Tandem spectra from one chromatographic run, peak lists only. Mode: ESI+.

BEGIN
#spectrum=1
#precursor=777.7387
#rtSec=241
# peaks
(86.095 16),
(131.114 26),
(136.072 40),
(155.077 12),
(175.112 9),
(183.143 15),
(211.138 8),
(214.149 9),
(225.117 18),
(240.163 8),
(242.143 100),
(243.146 13),
(249.153 20),
(268.158 14),
(277.147 24),
(292.121 16),
(337.245 9),
(339.230 7),
(351.192 11),
(367.223 6),
(379.185 9),
(388.178 6),
(405.202 56),
(406.203 14),
(462.253 18),
(463.256 8),
(464.740 15),
(465.242 11),
(480.265 32),
(481.266 15),
(518.280 12),
(530.326 18),
(645.348 9),
(761.408 12),
(761.910 11),
(762.409 7)
END

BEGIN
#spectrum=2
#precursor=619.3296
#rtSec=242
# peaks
(70.066 5),
(120.080 80),
(121.083 8),
(141.101 10),
(169.096 13),
(199.106 12),
(204.133 17),
(217.131 34),
(218.135 6),
(219.147 100),
(220.150 16),
(227.101 44),
(228.103 6),
(245.126 22),
(247.142 54),
(248.145 9),
(298.172 6),
(318.179 8),
(326.169 33),
(327.172 6),
(338.684 6),
(351.200 28),
(352.204 6),
(374.168 9),
(445.241 9),
(450.268 12),
(460.744 15),
(461.245 9),
(471.220 7),
(473.236 11),
(477.985 9),
(496.263 9),
(496.763 6),
(540.002 21),
(558.012 8),
(570.287 5)
END

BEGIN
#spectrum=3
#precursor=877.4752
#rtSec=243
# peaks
(120.079 43),
(136.074 14),
(169.094 7),
(197.128 6),
(217.132 19),
(219.147 87),
(220.151 11),
(242.147 19),
(245.126 12),
(247.142 100),
(248.144 13),
(249.157 6),
(310.207 8),
(316.165 6),
(318.180 54),
(319.180 7),
(326.167 9),
(351.199 14),
(405.212 13),
(412.218 9),
(450.268 7),
(460.743 60),
(461.246 31),
(461.749 11),
(462.263 9),
(480.274 9),
(496.261 58),
(496.765 34),
(497.265 9),
(619.330 59),
(619.830 35),
(620.331 19),
(620.833 8),
(624.871 12),
(676.360 38),
(677.363 14)
END

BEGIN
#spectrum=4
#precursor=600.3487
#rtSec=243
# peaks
(84.046 7),
(86.098 17),
(101.072 10),
(120.082 41),
(129.103 25),
(132.103 23),
(136.077 100),
(137.080 10),
(183.150 38),
(207.115 12),
(211.146 18),
(226.120 7),
(228.173 6),
(231.171 11),
(235.110 8),
(235.145 10),
(244.130 15),
(264.137 6),
(331.163 6),
(339.205 27),
(350.137 6),
(444.253 8),
(478.234 12),
(502.273 6),
(511.792 7),
(519.806 9),
(520.309 6),
(525.789 6),
(533.804 10),
(534.305 6),
(568.334 12),
(568.835 7),
(573.308 7),
(582.331 12),
(582.832 8),
(591.319 15)
END

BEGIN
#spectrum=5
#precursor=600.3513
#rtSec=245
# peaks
(72.082 6),
(84.047 6),
(84.082 6),
(86.099 12),
(101.072 9),
(119.051 6),
(120.082 38),
(129.103 28),
(132.103 19),
(136.077 100),
(137.081 11),
(183.151 38),
(207.115 7),
(211.146 16),
(228.172 6),
(231.173 9),
(235.110 9),
(235.148 7),
(244.131 14),
(264.137 7),
(331.166 6),
(339.207 24),
(350.138 5),
(444.254 6),
(478.235 10),
(502.273 6),
(519.808 7),
(520.310 5),
(525.791 6),
(533.808 9),
(534.307 6),
(568.340 10),
(573.311 8),
(582.332 10),
(582.832 8),
(591.322 14)
END

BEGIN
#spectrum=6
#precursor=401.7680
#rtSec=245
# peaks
(70.067 20),
(86.098 8),
(110.073 70),
(111.074 5),
(132.103 4),
(138.067 7),
(166.063 12),
(178.135 21),
(179.140 4),
(183.151 20),
(184.152 3),
(206.129 7),
(211.146 11),
(212.150 3),
(223.158 96),
(224.160 12),
(229.157 11),
(230.159 2),
(233.142 4),
(234.124 10),
(251.153 100),
(252.155 19),
(261.137 4),
(279.150 3),
(308.207 3),
(319.215 4),
(324.236 2),
(330.202 4),
(331.196 2),
(348.207 5),
(349.208 2),
(364.239 14),
(365.239 5),
(376.203 8),
(377.203 3),
(392.232 2)
END

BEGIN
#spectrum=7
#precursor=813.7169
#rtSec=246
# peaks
(86.098 25),
(101.073 14),
(120.082 100),
(129.104 15),
(136.077 8),
(173.130 30),
(183.152 8),
(191.122 8),
(201.125 23),
(216.099 10),
(219.116 9),
(226.121 30),
(233.132 8),
(233.167 13),
(245.188 35),
(261.161 13),
(337.256 10),
(354.218 31),
(358.201 9),
(425.256 20),
(462.271 30),
(463.276 13),
(470.781 13),
(480.284 21),
(503.253 9),
(524.326 20),
(698.147 8),
(698.394 8),
(730.417 18),
(732.440 23),
(732.945 15),
(733.444 10),
(781.979 32),
(782.476 26),
(782.984 9)
END

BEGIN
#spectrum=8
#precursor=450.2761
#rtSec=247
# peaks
(72.083 19),
(84.046 36),
(86.098 100),
(101.072 64),
(120.082 46),
(130.066 92),
(131.120 24),
(132.103 44),
(159.093 84),
(166.088 20),
(170.062 21),
(183.114 28),
(187.088 23),
(199.110 18),
(199.182 92),
(204.115 20),
(217.135 30),
(225.105 17),
(227.105 34),
(227.177 57),
(242.152 57),
(245.130 27),
(257.165 15),
(269.142 29),
(270.127 68),
(271.129 13),
(287.153 43),
(297.135 22),
(298.122 49),
(314.161 14),
(315.149 59),
(355.237 81),
(425.197 16),
(426.182 15),
(428.236 13),
(443.211 18)
END

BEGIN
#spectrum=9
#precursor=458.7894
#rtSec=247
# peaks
(70.067 21),
(86.098 9),
(110.073 62),
(120.081 19),
(136.077 30),
(138.068 7),
(178.137 5),
(183.115 7),
(183.149 8),
(200.141 13),
(207.115 12),
(213.125 5),
(223.157 26),
(229.157 85),
(230.161 13),
(233.142 19),
(234.144 6),
(235.110 9),
(251.153 24),
(252.156 5),
(261.135 12),
(279.148 9),
(283.147 7),
(302.165 5),
(321.209 5),
(330.160 11),
(337.206 5),
(346.229 6),
(347.186 40),
(348.176 10),
(365.197 100),
(366.200 20),
(374.222 9),
(392.236 6),
(412.707 5),
(450.286 7)
END

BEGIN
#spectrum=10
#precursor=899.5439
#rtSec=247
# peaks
(101.072 18),
(159.093 10),
(199.182 13),
(227.105 15),
(227.177 18),
(242.152 13),
(287.153 14),
(298.122 15),
(315.149 63),
(316.152 13),
(326.174 17),
(341.222 12),
(355.238 100),
(356.241 20),
(359.233 13),
(414.218 25),
(426.182 21),
(428.234 12),
(443.209 27),
(491.256 44),
(513.324 12),
(541.320 33),
(542.280 15),
(542.314 11),
(545.314 28),
(556.294 15),
(558.345 15),
(638.334 10),
(655.363 20),
(669.379 53),
(670.382 22),
(673.373 13),
(735.379 34),
(768.449 66),
(769.452 33),
(899.545 79)
END

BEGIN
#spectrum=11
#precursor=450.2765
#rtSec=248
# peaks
(70.067 14),
(72.082 15),
(84.046 10),
(86.098 24),
(101.072 19),
(120.082 100),
(121.085 7),
(130.066 22),
(132.103 11),
(143.119 18),
(159.093 19),
(166.088 30),
(169.099 7),
(170.062 7),
(171.116 11),
(183.114 7),
(199.110 31),
(199.183 20),
(201.125 7),
(217.135 55),
(218.140 8),
(227.105 53),
(227.178 12),
(228.108 6),
(242.151 13),
(245.131 41),
(268.168 10),
(269.143 7),
(270.126 12),
(287.152 11),
(297.137 6),
(298.124 12),
(315.148 10),
(326.174 13),
(355.237 13),
(374.173 6)
END

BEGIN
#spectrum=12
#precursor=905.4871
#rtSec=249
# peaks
(171.114 3),
(199.109 6),
(217.136 17),
(227.105 39),
(228.108 4),
(245.131 18),
(246.135 3),
(265.158 9),
(268.168 14),
(298.180 4),
(316.169 3),
(326.174 41),
(327.178 7),
(374.175 3),
(387.244 6),
(415.238 6),
(471.228 16),
(472.232 5),
(473.244 7),
(491.255 100),
(492.259 28),
(493.261 5),
(542.300 4),
(570.298 16),
(571.302 6),
(638.325 6),
(641.336 7),
(642.338 3),
(735.380 67),
(736.382 30),
(737.385 7),
(740.406 12),
(741.409 6),
(806.416 5),
(807.419 3),
(905.486 37)
END

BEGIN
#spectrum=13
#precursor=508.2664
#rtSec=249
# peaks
(70.067 6),
(86.098 14),
(102.055 3),
(120.082 15),
(121.086 3),
(132.104 11),
(136.077 100),
(137.081 8),
(157.135 13),
(169.134 5),
(185.130 19),
(197.130 7),
(199.109 15),
(207.115 9),
(227.104 16),
(233.131 3),
(235.110 12),
(243.137 11),
(244.138 2),
(261.142 3),
(275.178 4),
(277.158 4),
(282.184 3),
(283.147 24),
(284.150 6),
(303.173 8),
(311.142 14),
(312.144 3),
(340.191 5),
(348.196 20),
(349.198 3),
(358.201 11),
(382.182 4),
(424.228 4),
(467.270 4),
(495.264 5)
END

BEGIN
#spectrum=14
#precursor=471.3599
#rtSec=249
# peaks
(86.098 69),
(87.101 4),
(110.073 1),
(120.082 2),
(132.102 4),
(199.182 100),
(200.186 12),
(201.189 1),
(227.178 55),
(228.180 8),
(245.189 27),
(246.191 5),
(326.149 6),
(340.264 4),
(398.682 1)
END

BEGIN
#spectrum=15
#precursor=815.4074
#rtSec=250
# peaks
(70.067 3),
(120.082 8),
(136.077 11),
(166.088 7),
(199.110 24),
(200.112 3),
(215.142 3),
(227.105 92),
(228.108 10),
(243.136 5),
(261.126 2),
(279.173 20),
(280.176 3),
(283.147 18),
(284.151 4),
(311.143 12),
(312.145 3),
(312.195 4),
(340.191 56),
(341.193 11),
(358.203 3),
(390.173 4),
(408.209 4),
(459.266 3),
(487.260 9),
(488.265 3),
(505.271 100),
(506.274 30),
(507.278 5),
(537.241 8),
(538.243 3),
(622.330 5),
(650.326 11),
(651.329 5),
(668.336 5),
(815.406 10)
END

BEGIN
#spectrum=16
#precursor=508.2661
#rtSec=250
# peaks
(70.067 10),
(84.080 5),
(86.098 11),
(102.056 4),
(120.083 22),
(121.082 4),
(129.104 6),
(132.103 11),
(136.077 100),
(137.081 7),
(157.135 12),
(169.134 13),
(183.148 4),
(185.132 10),
(197.132 13),
(199.109 13),
(204.141 4),
(207.115 9),
(227.106 19),
(235.112 9),
(243.136 13),
(261.123 5),
(275.177 4),
(283.148 18),
(284.150 5),
(296.194 4),
(303.175 10),
(311.142 14),
(340.190 5),
(348.195 21),
(349.195 3),
(358.205 7),
(382.177 5),
(424.229 4),
(467.276 3),
(495.264 6)
END

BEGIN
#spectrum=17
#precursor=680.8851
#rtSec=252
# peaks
(70.067 5),
(86.099 2),
(110.073 9),
(129.103 2),
(136.077 2),
(171.079 5),
(183.151 5),
(189.089 8),
(211.146 3),
(217.084 18),
(218.087 2),
(223.158 3),
(229.157 100),
(230.160 14),
(231.162 2),
(244.095 2),
(251.152 6),
(316.153 5),
(343.163 3),
(365.199 4),
(376.204 2),
(405.195 2),
(439.298 2),
(445.199 3),
(461.292 3),
(461.741 2),
(466.242 2),
(478.284 2),
(494.241 4),
(559.240 4),
(565.315 2),
(593.313 3),
(607.325 3),
(644.332 2),
(672.327 5),
(673.329 2)
END

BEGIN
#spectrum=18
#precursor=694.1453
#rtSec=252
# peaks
(70.067 7),
(84.046 9),
(86.097 17),
(101.072 14),
(120.082 7),
(129.104 16),
(130.066 26),
(132.082 10),
(132.103 7),
(136.077 16),
(159.093 100),
(160.097 10),
(170.061 10),
(183.151 13),
(187.090 11),
(200.141 8),
(204.115 16),
(211.147 20),
(231.173 15),
(233.130 32),
(261.126 25),
(270.127 5),
(287.153 7),
(298.122 21),
(315.149 36),
(316.149 7),
(374.211 9),
(414.219 11),
(424.192 16),
(425.195 7),
(495.228 7),
(623.328 6),
(625.343 8),
(625.679 12),
(626.015 8),
(663.372 6)
END

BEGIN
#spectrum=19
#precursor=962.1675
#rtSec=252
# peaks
(120.082 21),
(201.125 28),
(212.142 17),
(219.137 60),
(226.121 18),
(295.143 25),
(313.155 16),
(323.175 65),
(332.223 27),
(382.213 17),
(392.198 100),
(393.199 24),
(395.231 21),
(410.208 69),
(481.283 17),
(491.267 67),
(509.278 31),
(526.276 23),
(580.764 24),
(622.363 25),
(673.345 25),
(685.832 34),
(686.333 27),
(798.345 17),
(812.401 17),
(818.405 19),
(840.492 61),
(841.495 32),
(845.088 24),
(845.422 32),
(845.756 21),
(882.944 23),
(883.445 25),
(948.465 41),
(948.967 45),
(949.467 29)
END

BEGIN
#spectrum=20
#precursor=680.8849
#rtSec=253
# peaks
(70.067 5),
(86.098 3),
(110.073 12),
(120.083 4),
(129.068 2),
(129.104 8),
(136.077 6),
(159.092 4),
(165.055 3),
(171.077 6),
(182.083 3),
(183.151 7),
(187.109 2),
(189.090 8),
(211.145 3),
(217.084 17),
(217.138 4),
(218.087 2),
(223.158 3),
(229.157 100),
(230.159 13),
(245.131 3),
(251.154 6),
(316.153 7),
(342.242 3),
(343.166 3),
(365.197 4),
(445.198 3),
(461.289 3),
(478.283 3),
(494.243 4),
(559.239 5),
(593.311 3),
(607.329 4),
(644.333 3),
(672.325 6)
END

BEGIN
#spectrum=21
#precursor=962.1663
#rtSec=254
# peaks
(120.082 24),
(201.126 25),
(219.137 71),
(295.144 24),
(295.180 18),
(296.162 16),
(313.155 17),
(323.173 56),
(332.223 31),
(392.198 100),
(393.200 29),
(395.232 23),
(410.208 64),
(411.209 17),
(481.282 20),
(491.267 58),
(509.278 29),
(526.275 25),
(580.763 17),
(581.263 16),
(622.362 24),
(673.345 24),
(685.834 37),
(686.331 26),
(812.402 19),
(818.406 16),
(840.490 57),
(841.495 23),
(845.090 18),
(845.425 29),
(845.756 24),
(882.941 24),
(883.446 27),
(948.466 37),
(948.967 40),
(949.468 28)
END

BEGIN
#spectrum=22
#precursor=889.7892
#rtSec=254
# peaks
(120.083 38),
(136.078 18),
(159.114 23),
(187.110 17),
(212.142 26),
(219.137 29),
(226.121 28),
(278.154 23),
(295.143 40),
(296.163 25),
(313.155 21),
(323.176 85),
(367.236 16),
(382.212 16),
(392.197 100),
(393.201 31),
(395.234 34),
(410.209 70),
(411.212 25),
(491.268 51),
(509.277 22),
(526.278 35),
(572.250 36),
(640.375 92),
(641.376 34),
(673.347 20),
(677.319 35),
(677.821 25),
(775.398 17),
(781.316 24),
(816.390 16),
(840.921 18),
(841.424 16),
(865.429 16),
(874.433 30),
(874.933 33)
END

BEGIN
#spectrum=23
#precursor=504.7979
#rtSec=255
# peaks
(70.067 3),
(72.083 3),
(84.046 3),
(86.098 15),
(101.072 8),
(119.050 4),
(132.103 9),
(136.077 100),
(137.080 9),
(183.151 48),
(184.154 6),
(211.146 29),
(212.148 4),
(228.173 8),
(230.155 3),
(231.171 3),
(235.146 4),
(242.152 6),
(246.126 4),
(247.111 7),
(249.162 29),
(250.164 5),
(264.138 11),
(274.121 3),
(277.158 9),
(292.133 7),
(311.212 4),
(321.197 3),
(339.206 58),
(340.209 11),
(374.211 5),
(391.202 2),
(405.217 2),
(474.277 6),
(502.271 15),
(503.275 6)
END

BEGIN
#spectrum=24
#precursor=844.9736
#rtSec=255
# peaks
(86.098 18),
(101.073 12),
(183.151 39),
(211.146 56),
(216.100 72),
(217.084 100),
(234.111 93),
(242.153 51),
(316.153 16),
(324.232 32),
(330.170 20),
(347.196 44),
(452.292 39),
(461.742 16),
(510.268 13),
(540.311 13),
(557.336 95),
(558.337 32),
(566.810 27),
(567.312 17),
(615.337 54),
(615.838 40),
(616.340 18),
(657.882 12),
(671.879 40),
(672.329 19),
(672.381 27),
(672.884 17),
(728.423 26),
(728.923 23),
(781.396 11),
(792.451 22),
(792.953 22),
(809.389 42),
(810.391 18),
(844.974 31)
END

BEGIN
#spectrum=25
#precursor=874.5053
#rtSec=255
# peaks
(70.067 10),
(86.098 31),
(101.073 14),
(120.082 100),
(121.085 10),
(129.104 10),
(136.077 21),
(169.135 36),
(185.167 57),
(186.168 9),
(197.130 35),
(198.130 10),
(211.146 11),
(213.162 41),
(219.116 11),
(226.121 28),
(233.166 20),
(245.189 49),
(261.163 17),
(310.215 30),
(339.208 11),
(354.217 25),
(409.285 14),
(425.256 17),
(524.324 28),
(621.383 9),
(649.355 23),
(649.691 24),
(650.025 12),
(673.035 11),
(673.367 20),
(673.703 13),
(720.412 19),
(743.753 15),
(744.091 27),
(744.424 12)
END

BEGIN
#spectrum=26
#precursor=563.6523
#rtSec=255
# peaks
(70.067 14),
(84.046 20),
(86.098 43),
(101.073 21),
(106.051 24),
(110.072 43),
(129.102 10),
(136.077 35),
(171.078 25),
(183.151 43),
(187.110 9),
(189.088 33),
(199.075 18),
(211.146 28),
(216.100 56),
(217.084 100),
(218.088 11),
(223.157 9),
(229.124 10),
(234.113 18),
(244.093 11),
(249.161 9),
(251.153 21),
(316.155 20),
(330.168 11),
(343.164 17),
(347.193 9),
(365.200 11),
(405.199 15),
(445.197 11),
(461.740 16),
(462.245 12),
(494.242 15),
(510.267 16),
(543.786 9),
(559.244 15)
END

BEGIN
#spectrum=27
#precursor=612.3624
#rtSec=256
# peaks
(70.068 17),
(72.084 9),
(84.079 9),
(86.099 19),
(101.074 8),
(102.056 11),
(120.081 24),
(129.104 26),
(136.078 24),
(171.151 61),
(181.097 12),
(183.149 12),
(195.121 11),
(197.130 14),
(199.107 34),
(199.146 100),
(200.147 14),
(217.137 19),
(227.103 34),
(229.120 21),
(245.132 31),
(247.133 14),
(298.217 11),
(342.187 46),
(344.184 62),
(345.187 10),
(358.221 14),
(427.278 17),
(454.232 9),
(455.270 55),
(456.276 13),
(472.297 22),
(486.278 10),
(555.335 18),
(583.333 62),
(584.338 28)
END

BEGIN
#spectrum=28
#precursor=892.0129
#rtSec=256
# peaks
(136.077 60),
(169.135 22),
(181.099 37),
(183.151 17),
(197.131 22),
(211.146 17),
(258.111 14),
(264.136 10),
(275.106 18),
(292.132 100),
(293.135 17),
(310.217 10),
(323.175 8),
(326.176 7),
(342.243 41),
(343.246 9),
(392.197 13),
(404.150 8),
(410.209 7),
(421.177 68),
(422.180 15),
(518.231 7),
(617.301 15),
(640.374 11),
(681.427 37),
(681.928 27),
(682.431 11),
(730.386 18),
(731.388 8),
(745.949 11),
(746.451 9),
(787.409 8),
(799.492 7),
(825.965 9),
(826.467 9),
(892.013 98)
END

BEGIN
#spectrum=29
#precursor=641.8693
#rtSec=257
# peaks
(72.083 8),
(84.046 11),
(86.098 12),
(101.072 23),
(110.072 12),
(120.083 12),
(129.104 12),
(130.067 34),
(132.103 12),
(136.077 15),
(157.100 11),
(159.093 100),
(160.099 10),
(170.061 9),
(185.094 15),
(187.088 13),
(200.104 10),
(204.115 15),
(231.173 23),
(238.123 9),
(242.150 13),
(256.131 18),
(273.160 11),
(297.158 30),
(298.122 25),
(315.150 24),
(356.198 10),
(384.193 70),
(385.198 15),
(410.247 16),
(469.285 13),
(497.277 52),
(498.280 17),
(610.362 32),
(611.362 10),
(627.385 11)
END

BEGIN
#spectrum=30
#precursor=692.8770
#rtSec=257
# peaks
(120.082 76),
(121.085 8),
(129.104 3),
(169.099 5),
(199.110 6),
(204.137 10),
(217.136 16),
(219.151 7),
(227.105 27),
(245.131 15),
(247.146 6),
(267.152 100),
(268.156 21),
(295.147 97),
(296.151 21),
(298.179 5),
(318.185 5),
(326.174 26),
(327.177 5),
(351.208 18),
(352.210 4),
(374.176 5),
(394.217 31),
(395.221 8),
(445.250 5),
(450.277 10),
(460.754 11),
(461.254 6),
(465.254 7),
(471.230 10),
(473.245 9),
(496.272 4),
(570.299 7),
(676.375 41),
(677.378 17),
(678.379 4)
END

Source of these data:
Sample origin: Mus musculus
Mass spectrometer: impact
Sample: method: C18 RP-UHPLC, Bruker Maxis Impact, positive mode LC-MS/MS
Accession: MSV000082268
